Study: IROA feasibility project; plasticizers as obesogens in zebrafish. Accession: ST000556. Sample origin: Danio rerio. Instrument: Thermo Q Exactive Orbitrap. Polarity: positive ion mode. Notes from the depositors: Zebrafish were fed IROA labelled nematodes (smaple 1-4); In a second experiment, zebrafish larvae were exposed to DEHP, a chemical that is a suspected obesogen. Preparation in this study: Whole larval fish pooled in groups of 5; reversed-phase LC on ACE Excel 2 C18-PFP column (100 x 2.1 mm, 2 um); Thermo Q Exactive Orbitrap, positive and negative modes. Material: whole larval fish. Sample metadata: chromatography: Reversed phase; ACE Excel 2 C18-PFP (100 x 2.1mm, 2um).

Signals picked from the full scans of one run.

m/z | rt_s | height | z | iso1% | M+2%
203.139 | 327 | 4.4e4 | - | - | -
79.520 | 330 | 8.1e4 | - | - | -
261.143 | 330 | 6.5e4 | - | - | -
126.027 | 332 | 5.3e4 | - | - | -
90.976 | 335 | 8.7e4 | - | - | -
187.554 | 337 | 4.4e4 | - | - | -
184.986 | 339 | 2.2e5 | - | - | -
186.980 | 340 | 9.1e4 | - | - | -
150.014 | 344 | 1.4e5 | 1 | 4 | -
151.035 | 345 | 1.7e5 | - | - | -
83.022 | 348 | 2.6e5 | - | - | -
90.976 | 348 | 9.8e4 | - | - | -
83.022 | 350 | 2.5e5 | - | - | -
83.536 | 351 | 5.3e4 | - | - | -
83.022 | 351 | 2.3e5 | - | - | -
134.045 | 353 | 1.4e5 | - | - | -
83.037 | 354 | 4.9e4 | - | - | -
211.002 | 354 | 6.3e4 | - | - | -
423.724 | 354 | 4.3e4 | 2 | 48 | -
83.536 | 354 | 7.1e4 | - | - | -
311.122 | 355 | 1.5e5 | 1 | 15 | -
219.133 | 356 | 5.0e4 | 1 | 14 | -
75.055 | 357 | 4.7e4 | - | - | -
90.503 | 358 | 5.5e4 | 1 | 12 | -
83.037 | 359 | 6.4e4 | - | - | -
88.521 | 360 | 7.2e4 | - | - | -
224.127 | 360 | 5.4e4 | 1 | 15 | -
208.628 | 361 | 1.0e5 | 2 | 20 | -
90.550 | 361 | 5.2e4 | - | - | -
208.047 | 362 | 1.7e5 | - | - | -
209.054 | 362 | 6.7e4 | - | - | -
77.999 | 362 | 5.5e4 | - | - | -
202.179 | 363 | 1.9e5 | 1 | 12 | -
115.039 | 363 | 4.2e4 | - | - | -
83.037 | 364 | 5.3e4 | - | - | -
79.520 | 364 | 9.2e4 | - | - | -
157.083 | 365 | 1.7e5 | 1 | 5 | -
174.534 | 365 | 1.2e5 | 2 | 14 | -
154.021 | 365 | 5.4e4 | - | - | -
559.151 | 365 | 2.2e5 | 1 | 26 | 5
